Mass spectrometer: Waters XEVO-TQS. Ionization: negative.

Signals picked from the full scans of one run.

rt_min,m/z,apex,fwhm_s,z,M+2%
5.47,291.463,5.2e6,10,-,-
5.47,281.090,3.5e6,10,-,-
5.47,290.630,3.0e6,8,-,-
5.47,280.834,2.8e6,14,-,-
5.47,227.559,2.3e6,84,-,-
5.47,280.962,2.2e6,12,-,-
5.47,229.224,2.1e6,24,-,-
5.47,316.499,2.1e6,27,-,-
5.47,62.339,2.0e6,63,-,-
5.47,281.282,1.9e6,20,-,-
5.47,363.112,1.6e6,31,-,-
5.47,215.648,1.4e6,29,-,-
5.51,61.699,1.0e7,73,-,-
5.51,290.887,9.1e6,10,-,-
5.51,291.015,7.8e6,10,-,-
5.51,146.681,7.2e6,59,-,-
5.51,290.695,6.6e6,10,-,-
5.51,61.507,5.6e6,120,-,-
5.51,146.425,4.0e6,57,-,-
5.51,95.193,1.7e6,35,-,-
5.51,293.128,1.4e6,22,-,-
5.54,280.898,2.4e6,12,-,-
5.54,281.026,2.2e6,16,-,-
5.54,255.541,1.5e6,41,-,-
5.54,179.084,1.2e6,14,-,-
5.57,147.322,2.7e6,33,-,-
5.57,226.534,1.1e6,16,-,-
5.61,369.002,8.7e6,8,-,-
5.61,369.066,8.4e6,10,-,-
5.61,369.130,8.2e6,8,-,-
5.61,368.938,8.2e6,8,-,-
5.61,368.618,7.7e6,12,-,-
5.61,368.810,7.0e6,8,-,-
5.61,412.924,5.0e6,8,-,-
5.61,369.258,4.7e6,10,-,-
5.61,369.322,4.5e6,8,-,-
5.61,412.796,4.1e6,14,-,-
5.61,412.668,3.0e6,8,-,-
5.61,255.029,2.3e6,63,-,-
5.61,162.755,2.2e6,27,-,-
5.61,218.914,2.2e6,18,-,-
5.61,269.308,2.0e6,43,-,-
5.61,304.781,1.3e6,12,-,-
5.64,305.294,2.2e6,8,-,-
5.68,127.085,3.5e6,49,-,-
5.68,305.101,2.4e6,8,-,-
5.68,305.229,2.4e6,8,-,-
5.68,305.165,1.8e6,10,-,-
5.68,226.982,1.2e6,29,-,-
5.68,163.139,1.2e6,24,-,-
5.68,135.410,1.2e6,20,-,-
5.71,295.497,1.0e7,8,-,-
5.71,61.891,9.3e6,100,-,-
5.71,62.147,8.7e6,88,-,-
5.71,295.561,8.5e6,8,-,-
5.71,294.600,7.7e6,10,-,-
5.71,295.625,4.8e6,6,-,-
5.71,296.137,4.8e6,12,-,-
5.71,295.753,4.0e6,12,-,-
5.71,296.329,3.6e6,12,-,-
5.71,296.009,3.5e6,10,-,-
5.71,295.945,3.4e6,12,-,-
5.71,135.731,3.2e6,65,-,-
5.71,296.073,3.2e6,14,-,-
5.71,295.689,3.2e6,10,-,-
5.71,295.817,3.0e6,8,-,-
5.71,126.573,2.6e6,77,-,-
5.71,295.881,2.4e6,16,-,-
5.71,304.909,2.4e6,12,-,-
5.71,119.977,1.8e6,24,-,-
5.71,305.037,1.7e6,12,-,-
5.71,94.937,1.6e6,20,-,-
5.71,120.041,1.5e6,10,-,-
5.71,163.011,1.1e6,16,-,-
5.74,61.635,8.1e6,102,-,-
5.74,135.603,4.1e6,16,-,-
5.74,296.201,2.9e6,16,-,-
5.74,317.075,2.2e6,29,-,-
5.74,218.978,1.9e6,53,-,-
5.78,126.765,3.2e6,45,-,-
5.78,229.160,2.0e6,31,-,-
5.78,212.639,1.8e6,33,-,-
5.78,218.722,1.6e6,41,-,-
5.78,162.883,1.4e6,39,-,-
5.78,334.939,1.3e6,14,-,-
5.81,61.763,8.8e6,100,-,-
5.81,136.307,2.3e6,53,-,-
5.81,95.129,2.1e6,69,-,-
5.81,228.519,1.8e6,18,-,-
5.81,120.169,1.5e6,20,-,-
5.85,418.559,1.1e7,6,-,-
5.85,418.815,1.0e7,6,-,-
5.85,418.879,1.0e7,6,-,-
5.85,418.623,1.0e7,6,-,-
5.85,419.071,9.9e6,6,-,-
5.85,418.687,9.1e6,10,-,-
5.85,283.267,8.5e6,10,-,-
5.85,283.011,8.2e6,12,-,-
5.85,283.139,7.5e6,10,-,-
5.85,283.459,7.4e6,12,-,-
5.85,283.331,7.0e6,12,-,-
5.85,282.883,6.8e6,16,-,-
5.85,283.203,6.2e6,12,-,-
5.85,282.819,6.0e6,14,-,-
5.85,283.395,6.0e6,14,-,-
5.85,282.755,5.6e6,16,-,-
5.85,419.327,5.6e6,6,-,-
5.85,326.871,4.5e6,12,-,-
5.85,283.523,4.4e6,12,-,-
5.85,147.258,3.9e6,61,-,-
5.85,462.672,3.6e6,14,-,-
5.85,327.000,3.3e6,10,-,-
5.85,126.509,3.0e6,29,-,-
5.85,127.213,2.2e6,22,-,-
5.85,228.711,1.5e6,16,-,-
5.88,282.947,7.5e6,12,-,-
5.88,135.923,3.5e6,57,-,-
5.88,255.221,2.0e6,116,-,-
5.88,319.188,1.7e6,14,-,-
5.88,228.583,1.5e6,20,-,-
5.91,283.075,6.7e6,14,-,-
5.91,136.115,3.4e6,59,-,-
5.91,136.179,3.2e6,65,-,-
5.91,126.893,2.9e6,49,-,-
5.91,146.361,2.8e6,49,-,-
5.91,213.279,1.8e6,31,-,-
5.91,124.011,1.5e6,35,-,-
5.95,309.263,9.7e6,14,-,-
5.95,308.879,9.0e6,16,-,-
5.95,308.943,8.9e6,16,-,-
5.95,146.809,7.5e6,29,-,-
5.95,309.007,7.2e6,18,-,-
5.95,308.687,6.4e6,14,-,-
5.95,309.391,6.0e6,14,-,-
5.95,309.519,5.0e6,14,-,-
5.95,308.623,4.0e6,20,-,-
5.95,126.701,2.8e6,45,-,-
5.95,319.124,2.0e6,10,-,-
5.95,228.903,2.0e6,31,-,-
5.95,119.913,1.7e6,10,-,-
5.95,126.381,1.6e6,22,-,-
5.95,310.352,1.4e6,8,-,-
5.98,309.135,9.3e6,14,-,-
5.98,309.455,6.8e6,12,-,-
5.98,61.443,3.7e6,77,-,-
5.98,254.965,2.4e6,47,-,-
5.98,126.445,1.7e6,31,-,-
5.98,148.987,1.6e6,16,-,-
5.98,95.257,1.5e6,16,-,-
6.02,309.199,1.1e7,16,-,-
6.02,309.071,9.1e6,18,-,-
6.02,309.327,7.7e6,16,-,-
6.02,308.751,7.3e6,16,-,-
6.02,308.815,6.2e6,16,-,-
6.02,136.051,3.8e6,98,-,-
6.02,136.243,2.7e6,20,-,-
6.02,316.883,2.4e6,47,-,-
6.02,254.773,1.7e6,90,-,-
6.05,299.595,9.7e6,8,-,-
6.05,299.915,5.3e6,8,-,-
6.05,299.659,5.0e6,12,-,-
6.05,365.032,3.5e6,16,-,-
6.05,309.584,3.1e6,12,-,-
6.05,336.924,2.2e6,14,-,-
6.05,382.512,2.1e6,10,-,-
6.05,254.901,2.0e6,73,-,-
6.05,219.170,1.9e6,71,-,-
6.08,382.128,5.9e6,8,-,-
6.08,300.107,5.7e6,8,-,-
6.08,382.192,5.2e6,10,-,-
6.08,468.882,4.8e6,8,-,-
6.08,299.979,4.6e6,14,-,-
6.08,381.680,4.6e6,8,-,-
6.08,381.936,4.1e6,14,-,-
6.08,382.000,4.1e6,10,-,-
6.08,382.064,3.8e6,10,-,-
6.08,381.744,3.8e6,10,-,-
6.08,126.637,3.7e6,41,-,-
6.08,135.667,3.7e6,55,-,-
6.08,382.448,3.5e6,8,-,-
6.08,365.224,3.4e6,8,-,-
6.08,382.320,3.4e6,10,-,-
6.08,316.819,2.9e6,24,-,-
6.08,381.616,2.8e6,10,-,-
6.08,135.539,2.6e6,53,-,-
6.08,316.307,2.6e6,29,-,-
6.08,228.775,1.5e6,37,-,-
6.08,331.097,1.5e6,14,-,-
6.12,381.872,4.1e6,12,-,-
6.12,382.256,3.9e6,12,-,-
6.12,382.384,3.4e6,8,-,-
6.12,381.808,3.2e6,14,-,-
6.12,127.149,3.1e6,22,-,-
6.12,269.052,2.7e6,14,-,-
6.12,255.093,2.4e6,43,-,-
6.12,316.755,2.1e6,57,-,-
6.12,120.105,2.1e6,16,-,-
6.12,268.732,1.9e6,12,-,-
6.12,377.134,1.6e6,20,-,-
6.12,127.213,1.3e6,8,-,-
